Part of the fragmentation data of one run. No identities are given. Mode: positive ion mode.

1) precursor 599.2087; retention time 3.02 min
moz = [130.0649,131.0680,134.0445,135.0466,172.0757,173.0780,245.0904,273.0867,274.1043,291.0981,292.1032,293.1065,315.0978,333.1091,334.1144];
intensity = [8101,1115,3440,222,3533,495,247,1221,303,10000,1710,221,203,1948,410];

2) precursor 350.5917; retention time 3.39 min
moz = [97.0279,98.9758,128.9851,130.0646,131.0690,143.0035,158.0595,176.0696,177.0112,182.9958,189.0049,195.0181,201.0074,214.0243,219.0187,237.0278,255.0405,268.0501,274.0393,279.0428,286.0580,292.0475];
intensity = [582,677,916,10000,1532,746,881,527,458,488,532,458,736,458,2832,2318,552,1527,622,677,463,1189];

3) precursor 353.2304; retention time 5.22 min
moz = [83.0822,149.1329,213.0802,231.0898,239.0957,241.1163,243.0914,247.0873,251.0967,259.1213,260.1292,261.1028,269.1060,270.1104,273.1022,287.1180,288.1185,291.1088,333.1739,334.1769,351.1836,353.2317];
intensity = [241,214,196,392,185,238,354,161,168,677,271,187,1132,577,285,2032,751,249,329,192,1656,10000];

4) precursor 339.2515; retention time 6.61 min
moz = [265.1294,337.1064,337.2292,339.2528];
intensity = [444,450,655,10000];

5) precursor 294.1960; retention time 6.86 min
moz = [84.0154,93.0197,99.0198,100.9913,109.1029,112.0282,112.9920,119.0009,121.0333,131.0014,149.0122,150.0128,167.0230,168.0269,183.1741,223.0489,239.1317,257.1431,257.2115,258.1452,275.1547,276.1587];
intensity = [770,1519,1848,629,767,5020,709,756,2542,6660,9478,622,4553,586,488,5244,814,3030,506,517,10000,1780];

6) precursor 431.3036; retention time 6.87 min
moz = [85.1021,95.0855,112.0280,121.0334,131.0020,133.0652,149.0125,167.0232,183.1750,203.1125,223.0497,224.0535,257.1443,275.1535,276.1590,293.1644,294.1942,294.6954,331.1793,332.1819,349.1902,350.1956];
intensity = [343,377,10000,3245,1737,1610,3572,1691,547,7969,8604,536,965,3875,620,1407,3674,1505,2812,435,3181,628];

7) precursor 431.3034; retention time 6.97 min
moz = [112.0284,121.0338,131.0014,149.0119,167.0229,183.1748,203.1127,212.1175,223.0494,239.1330,257.1427,257.2110,275.1545,276.1544,293.1646,294.1956,294.6982,295.1984,331.1808,332.1813,349.1905,350.1946];
intensity = [5132,1703,3638,6616,3762,1095,7568,2407,7163,808,2223,1284,9473,1039,2583,10000,4121,778,6841,1057,7964,1586];

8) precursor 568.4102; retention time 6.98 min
moz = [112.0276,183.1754,203.1123,212.1177,223.0497,257.2122,275.1544,294.1960,294.6974,295.1986,297.2042,298.2078,303.2010,331.1799,349.1906];
intensity = [343,219,2035,660,501,271,415,7144,2700,504,10000,952,570,871,842];

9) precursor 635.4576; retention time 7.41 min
moz = [319.1964,320.1953,335.1238,337.1115,337.2058,338.2086,339.1985,341.2003,355.2157,356.2177,373.2267,374.2327];
intensity = [1432,292,385,302,10000,1932,239,234,3638,836,1007,207];

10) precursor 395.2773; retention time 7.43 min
moz = [155.0080,319.2037,337.2050,355.2137,395.2773];
intensity = [725,358,1530,674,10000];

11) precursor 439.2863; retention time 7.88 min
moz = [95.0853,98.9844,127.0145,155.0099,156.0161,183.0426,201.0515,257.2491,313.2761,314.2781,315.2875];
intensity = [518,1495,1755,6963,459,3657,936,883,10000,2302,512];

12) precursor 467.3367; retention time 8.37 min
moz = [98.9828,331.2139,339.2799,467.3347];
intensity = [4302,4411,4731,10000];

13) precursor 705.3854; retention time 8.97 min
moz = [95.0864,183.0426,230.9952,257.2105,297.2056,440.3870,479.3710,480.3727,523.2180,575.5075,576.5070,577.5143,578.5153,705.3862];
intensity = [464,877,710,605,1440,412,10000,3789,1367,1017,4060,1597,470,1874];

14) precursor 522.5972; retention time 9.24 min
moz = [184.0732,203.0544,270.3113,520.5778,522.5965];
intensity = [490,462,468,1409,10000];

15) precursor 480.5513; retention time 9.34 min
moz = [479.2702,480.2778,480.5519];
intensity = [1824,454,10000];

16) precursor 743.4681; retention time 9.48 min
moz = [95.0875,135.1199,148.9965,195.0038,283.0197,465.2334,467.2524,467.4098,468.4163,469.4201,551.5170,596.4855,599.5037,600.5052,601.5134,603.5349,604.5367,617.4482,618.4568,621.4860,622.4866,743.4648];
intensity = [976,652,5029,3865,4614,704,647,10000,1913,886,891,647,5386,2061,590,2627,652,1624,914,2230,743,3967];

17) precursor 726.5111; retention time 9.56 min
moz = [95.0864,109.1019,121.1005,148.9977,183.0418,263.2367,337.2749,467.2531,467.4097,468.4133,551.5046,552.5068,575.4956,597.4878,598.4890,599.5050,600.5065,601.5189,602.5177,603.5378,723.4926,724.4961];
intensity = [620,601,587,2957,660,1030,459,481,4429,1541,3394,1174,900,3523,1060,10000,4341,3054,951,486,2678,1562];

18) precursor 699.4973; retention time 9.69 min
moz = [81.0683,95.0835,105.0701,107.0870,109.1005,123.1152,133.1001,135.1156,155.0085,183.0435,201.0506,239.2381,261.2225,263.2348,313.2733,314.2783,335.2603,573.4902,574.4946,575.5052,576.5094,577.5071];
intensity = [356,544,581,439,370,362,370,351,383,1796,432,1122,836,579,1608,464,769,10000,4521,9097,2401,565];

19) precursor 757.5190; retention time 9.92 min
moz = [184.0735,185.0761,337.1663,447.2981,451.3412,505.3298,573.4866,575.5045,576.5009,628.5364,755.3999,757.5203];
intensity = [10000,645,221,223,259,243,510,470,304,247,912,3828];

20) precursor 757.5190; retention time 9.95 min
moz = [184.0736,185.0789,337.1606,505.3343,573.4897,575.5066,755.3968,757.5199];
intensity = [10000,455,223,259,423,773,844,3752];

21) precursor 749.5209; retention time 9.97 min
moz = [117.0906,148.9971,167.0080,184.0696,195.0041,239.2366,313.2724,465.2434,577.5194,578.5208,579.5259,599.5085,601.5196,602.5228,603.5453,621.4879,622.4905,622.5842,623.4994,624.5018,746.4932,747.4899];
intensity = [748,10000,803,1149,1914,880,632,663,9219,4250,1072,1202,1449,653,649,3162,1617,1142,3052,1132,1024,3689];

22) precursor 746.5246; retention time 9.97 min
moz = [148.9969,184.0748,195.0031,465.2356,467.2508,551.5042,552.5043,577.5186,578.5217,599.5002,600.5091,601.5179,602.5273,603.5323,617.4591,618.4492,621.4840,622.4898,623.4986,624.5043,743.4641,744.4616];
intensity = [10000,1335,6880,1295,994,1081,779,8921,2341,1582,1586,4587,2266,1367,1403,859,4216,1332,3274,1017,3677,1276];

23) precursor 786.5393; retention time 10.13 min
moz = [117.0912,157.1055,184.0740,185.0756,186.1227,389.2596,447.2972,505.3336,563.3779,599.5052,600.5099,601.5146,602.5182,603.5296,643.5665,644.5714,645.5605,659.5970,660.6070,679.4643,784.5822,786.5406];
intensity = [338,340,10000,717,296,224,264,325,224,734,342,560,405,392,556,397,344,895,434,238,922,8496];

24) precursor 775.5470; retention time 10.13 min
moz = [108.0854,117.0903,175.1314,184.0739,186.1252,195.0031,196.0056,233.1766,447.2960,448.2942,505.3354,563.3762,577.5184,578.5198,600.5109,601.5164,621.4215,679.4623,737.5073,771.4910,772.5134,773.5268];
intensity = [844,1763,1091,3291,818,10000,1014,647,1110,609,1021,1516,844,761,913,609,900,748,786,735,3018,1357];

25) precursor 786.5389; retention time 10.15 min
moz = [117.0909,125.0010,184.0738,185.0747,186.1226,215.1446,389.2542,447.2905,505.3356,563.3674,599.4988,600.5092,601.5129,602.5276,603.5389,621.4169,643.5711,644.5693,659.5962,660.5979,784.5876,786.5383];
intensity = [240,267,10000,478,321,256,386,445,264,220,616,248,600,376,240,262,761,319,641,392,539,6958];

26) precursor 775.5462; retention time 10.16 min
moz = [115.0770,117.0904,149.0007,175.1317,184.0723,186.1273,195.0026,233.1752,308.2980,389.2558,447.2946,503.3168,505.3266,563.3713,577.5193,578.5261,601.5124,649.5125,679.4604,771.5123,772.5113,773.5185];
intensity = [684,1394,630,657,5381,663,10000,731,751,1153,1354,690,1200,731,697,1757,697,637,938,670,3552,1079];

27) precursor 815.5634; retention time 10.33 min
moz = [149.0008,184.0735,284.8161,333.2813,337.1035,389.2531,389.3149,447.2975,505.3355,563.3818,601.5238,602.5234,621.4212,629.5467,630.5538,631.5538,632.5691,673.5920,674.5851,679.4590,691.5210,815.5600];
intensity = [359,5684,430,473,291,349,331,627,344,443,309,276,291,1305,620,281,281,792,372,379,311,10000];

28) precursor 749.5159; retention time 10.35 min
moz = [148.9970,167.0073,195.0054,313.2734,465.2376,575.5029,577.5204,578.5190,579.5282,599.5031,600.5129,601.5215,602.5218,603.5333,621.4855,622.4903,623.5032,624.5074,625.5152,746.4802,747.4932,749.5060];
intensity = [10000,753,1206,551,824,671,3816,1941,526,1190,629,1707,883,789,2656,934,4749,1870,861,558,3435,5430];

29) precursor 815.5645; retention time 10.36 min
moz = [149.0000,184.0738,185.0744,203.0544,333.2795,389.2466,505.3374,563.3806,564.3813,573.4899,575.5033,599.5092,621.4287,629.5524,630.5587,631.5714,673.5787,674.5899,679.4719,691.5295,737.5109,815.5587];
intensity = [366,3601,360,208,300,392,285,251,214,287,240,206,253,1105,422,582,775,285,240,426,227,10000];

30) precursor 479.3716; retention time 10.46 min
moz = [479.3685];
intensity = [10000];

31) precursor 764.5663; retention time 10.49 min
moz = [184.0737,185.0760,195.0040,339.2867,575.5011,576.5056,577.5157,578.5209,761.5881,764.5652];
intensity = [297,113,153,76,427,168,466,137,72,10000];

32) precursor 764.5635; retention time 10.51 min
moz = [184.0730,185.0373,195.0016,262.2523,365.1013,575.5018,576.5036,577.5200,578.5209,764.5657];
intensity = [319,126,163,524,138,614,506,831,169,10000];

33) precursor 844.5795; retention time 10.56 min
moz = [117.0877,157.0991,157.1203,175.1342,186.1256,244.1697,270.9067,389.2491,467.2508,505.3380,563.3730,575.5067,599.5117,601.5226,621.4114,679.4390,679.4877,680.4687,737.5017,795.5454,844.5839];
intensity = [231,276,201,343,271,214,390,335,305,320,487,191,296,417,405,246,263,199,420,191,10000];

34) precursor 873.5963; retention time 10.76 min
moz = [87.0444,175.1327,186.1232,203.0511,215.1433,270.9081,331.2151,389.2517,505.2997,505.3430,621.4258,769.4698,795.5382,796.5471,853.5771,871.4280,873.6011];
intensity = [267,523,392,482,327,446,318,401,262,256,383,262,291,303,226,529,10000];

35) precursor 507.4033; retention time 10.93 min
moz = [365.1093,505.3345,507.4004];
intensity = [1917,2417,10000];

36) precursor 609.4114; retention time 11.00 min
moz = [203.0530,447.2979,505.3342,606.4810,609.4108];
intensity = [879,522,462,1049,10000];

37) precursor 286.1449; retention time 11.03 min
moz = [115.0552,115.9640,116.9708,135.0444,143.0486,159.0456,171.0433,201.0555,202.0579,203.8895,210.8852,212.8815,220.8747,228.8966,230.8808,233.9012,238.8771,240.8715,246.9049,251.9115,256.8903,286.1451];
intensity = [1752,1709,1617,4900,2483,752,3152,10000,1509,768,2120,1185,735,3132,1249,1942,1282,741,1049,1227,1233,2622];

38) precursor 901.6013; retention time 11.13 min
moz = [359.2079,417.2508,475.2914,533.3264,591.3705,649.4194,707.4605,733.4778,765.4903,899.1228,899.6360,901.5960];
intensity = [268,446,308,533,385,368,516,660,265,258,378,10000];

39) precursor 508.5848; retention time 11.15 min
moz = [203.0528,254.2489,255.2537,271.2730,282.2792,506.5670,508.5822];
intensity = [386,629,259,596,768,434,10000];

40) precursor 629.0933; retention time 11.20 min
moz = [319.2280,380.2485,389.2564,411.3506,438.2797,438.7962,447.2936,563.3846,629.0941];
intensity = [400,234,422,250,261,269,438,282,10000];

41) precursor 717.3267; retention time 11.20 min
moz = [148.9953,327.2529,349.2348,383.3172,384.3195,405.2999,406.3046,549.4140,550.4164,551.4200,573.4902,575.5048,595.4646];
intensity = [269,515,335,1241,292,905,240,10000,3621,382,416,354,327];

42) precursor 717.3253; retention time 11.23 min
moz = [148.9956,327.2538,349.2349,383.3171,384.3187,405.2986,549.4136,550.4171,551.4189,552.4243,573.4890,575.5024,595.4719];
intensity = [300,575,398,1160,273,602,10000,3911,693,287,345,241,337];

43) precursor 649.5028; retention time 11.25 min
moz = [183.1756,209.1145,210.1157,211.1305,337.1094,425.3411,427.3403,428.3354,439.3789,440.3788,447.3104,448.3104,449.3260,450.3308,461.3584,608.4352,609.4260,647.4863,647.7626,649.5011];
intensity = [161,443,237,335,210,165,666,244,1085,388,810,290,1724,299,418,324,233,3203,204,10000];

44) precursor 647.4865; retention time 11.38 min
moz = [123.1164,151.1118,183.1750,209.1158,210.1142,211.1279,425.3284,426.3333,439.2970,439.3828,440.3842,447.3084,448.3178,449.3186,461.3590,467.4099,505.3406,647.4857];
intensity = [497,102,384,2307,198,114,570,175,105,544,157,2771,620,191,246,112,100,10000];

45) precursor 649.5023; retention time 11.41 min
moz = [123.1171,181.0821,183.0980,257.2112,389.2490,399.3118,419.2824,421.2950,422.2929,427.3434,447.3014,449.3142,450.3352,467.4091,468.4104,489.3918,490.3903,536.4338,647.4287,647.4868,647.7558,649.5015];
intensity = [167,352,280,249,191,508,325,1188,311,180,369,376,196,763,260,464,202,166,655,2273,514,10000];

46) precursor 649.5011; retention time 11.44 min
moz = [181.0830,183.1005,183.1773,257.2115,265.1793,371.2424,399.3098,409.2713,419.2832,421.2914,422.2936,427.3416,447.2959,449.3304,467.4120,468.4157,489.3954,535.4338,647.4258,647.4846,647.7580,649.5018];
intensity = [401,357,347,382,380,349,566,366,380,1101,357,463,434,628,878,423,508,512,2032,4993,1570,10000];

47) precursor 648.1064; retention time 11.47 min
moz = [127.1128,183.1749,237.1467,257.2127,265.1787,383.3150,384.3259,389.2498,405.2967,409.3362,438.2856,439.3767,440.3770,447.3015,448.3076,449.3236,461.3640,475.3465,503.3680,504.3808,505.3415,648.1064];
intensity = [217,426,353,1097,1556,284,311,309,363,286,256,861,268,773,272,642,296,290,1062,260,335,10000];

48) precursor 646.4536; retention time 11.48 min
moz = [183.1758,197.1898,237.1474,257.2113,265.1777,380.2474,383.3177,384.3228,409.2670,411.3489,439.3779,440.3822,447.3100,449.3195,475.3390,503.3727,504.3817,505.3346,621.4185,632.4285,643.7683,644.1042];
intensity = [2139,1534,3337,2463,10000,1500,5254,2004,1814,1769,4927,1904,6235,3706,1556,5923,1433,1422,1714,2004,2676,1545];

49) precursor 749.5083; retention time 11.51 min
moz = [95.0859,148.9975,167.0072,465.2390,466.2432,467.2446,468.2587,489.2424,599.5130,601.5196,602.5221,603.5246,621.4882,622.5071,623.5038,624.5043,625.5120,641.5190,745.4702,746.4788,747.4849,749.5105];
intensity = [464,10000,663,1216,500,817,460,546,789,2644,1145,475,1099,417,6816,3040,510,428,1427,8115,3447,8682];

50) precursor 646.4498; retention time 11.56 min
moz = [183.0986,183.1726,209.1149,211.2077,257.2107,285.2419,286.2457,409.3285,421.2919,422.2918,438.7924,439.3756,447.3055,449.3279,450.3242,467.4105,468.4143,489.3915,490.3997,643.4312,643.7675,644.1039];
intensity = [2075,1489,600,607,6318,3337,621,903,4326,670,840,713,882,3005,614,10000,2145,2032,1094,1976,911,1038];

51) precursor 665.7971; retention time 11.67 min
moz = [365.1058,365.2189,380.2659,389.2567,409.2654,438.2797,438.7916,439.2905,447.2952,467.3055,475.2918,496.3269,533.3240,591.3711,649.4078,651.7704,652.4520,662.7757,663.4595,663.5245];
intensity = [5688,6094,4885,9424,6782,4771,6724,5630,4426,4368,5288,6035,5400,6323,4827,10000,4426,7070,4656,4597];

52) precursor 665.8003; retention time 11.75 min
moz = [107.9633,371.7529,389.2606,409.2684,417.2457,438.2749,438.7833,447.2914,452.2911,496.8418,505.3341,569.9012,577.4400,578.4556,621.4055,651.7741,662.7817,663.1097,663.4533];
intensity = [8691,6460,8999,7617,6001,8232,6309,7383,7075,7383,7617,7002,5845,9155,6460,10000,7310,9307,6152];

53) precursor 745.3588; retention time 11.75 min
moz = [148.9981,170.9801,301.2156,355.2878,356.2897,377.2686,383.3149,411.3506,439.3762,461.3631,467.2555,489.2385,575.5096,577.3572,577.4454,578.4486,579.4572,601.5205,602.5200,623.5040,624.4973,743.4699];
intensity = [1813,281,298,941,329,782,238,389,426,331,406,257,288,288,10000,4253,399,1163,339,712,315,296];

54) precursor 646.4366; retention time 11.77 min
moz = [90.9752,183.1736,355.2838,356.2881,377.2709,439.3811,440.3818,461.3628,462.3674,577.4465,578.4481,579.4508];
intensity = [202,475,1591,300,887,1322,395,813,278,10000,2891,932];

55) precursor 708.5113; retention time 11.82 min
moz = [439.2013,495.2664,496.2703,497.2758,551.3304,552.3311,553.3387,607.3922,608.3973,609.3914,663.3484,663.4546,664.4558,665.4603,708.5123];
intensity = [999,5562,2041,289,8018,3230,592,10000,4163,743,258,8188,3735,874,403];

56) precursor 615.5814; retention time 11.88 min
moz = [615.5798];
intensity = [10000];

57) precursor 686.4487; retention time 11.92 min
moz = [394.7461,417.2471,452.7851,475.2841,481.3042,510.3309,510.8384,539.3503,568.8690,649.4200,671.1118,671.4413,683.4234,686.4535];
intensity = [306,406,275,332,336,393,289,322,352,420,346,289,272,10000];

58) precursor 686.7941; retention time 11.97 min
moz = [394.2398,429.2865,438.2941,447.2894,452.7959,475.2868,476.2878,481.3094,496.3332,510.3307,525.8609,539.3430,539.8470,559.5204,591.3761,649.4218,670.7852,671.1276,671.4579,679.4593,686.7975];
intensity = [264,392,267,366,414,270,324,546,392,328,251,466,360,324,328,636,338,309,424,350,10000];

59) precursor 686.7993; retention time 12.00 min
moz = [117.0887,389.2374,409.2670,423.2642,438.2966,438.7874,447.2963,475.2880,481.3172,496.3317,505.3320,525.8460,539.3370,559.5125,560.5287,568.3692,621.3976,671.1163,671.4434,686.7981];
intensity = [298,229,327,298,393,327,273,232,232,250,310,290,258,364,284,218,227,471,235,10000];

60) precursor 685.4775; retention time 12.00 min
moz = [380.2475,409.2764,438.2878,438.7898,447.2936,467.8055,505.3294,533.3226,563.3657,563.4671,615.4955,616.4977,649.4139,671.1234,682.4639,682.7981,683.4419];
intensity = [6405,7771,9931,5541,7195,6117,7053,6980,6332,8492,7844,6478,6907,8707,10000,9287,7053];

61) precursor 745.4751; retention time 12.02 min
moz = [148.9974,170.9795,195.0065,265.2539,301.2133,325.2103,465.2375,467.2602,489.2387,599.5032,601.5206,602.5206,619.4722,621.4838,623.5023,624.4974,675.5205,677.5316,687.1324,687.4691,743.4500,745.4769];
intensity = [2268,494,210,234,880,424,392,1016,793,334,1290,358,353,379,1512,480,313,565,308,210,665,10000];

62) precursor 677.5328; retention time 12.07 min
moz = [183.1773,209.1136,211.1307,237.1503,257.2106,265.1766,285.2429,439.3855,447.3073,449.3259,450.3320,453.3633,467.4104,468.4145,475.3377,476.3392,477.3568,489.3895,490.4037,551.3248,675.5155,677.5317];
intensity = [671,901,851,446,775,319,712,302,964,1138,322,452,1578,467,1097,411,884,677,296,263,9580,10000];

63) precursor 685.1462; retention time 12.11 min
moz = [438.2889,447.2992,615.4946,682.1283,682.4647,682.8028,683.4256];
intensity = [7838,10000,9520,9919,8160,8559,9438];

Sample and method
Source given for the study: food metagenome
Instrument: maXis
Run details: method: dilution 1x; material: fresh young coconut
Dataset: GFOP - subsets - Qemistree
Repository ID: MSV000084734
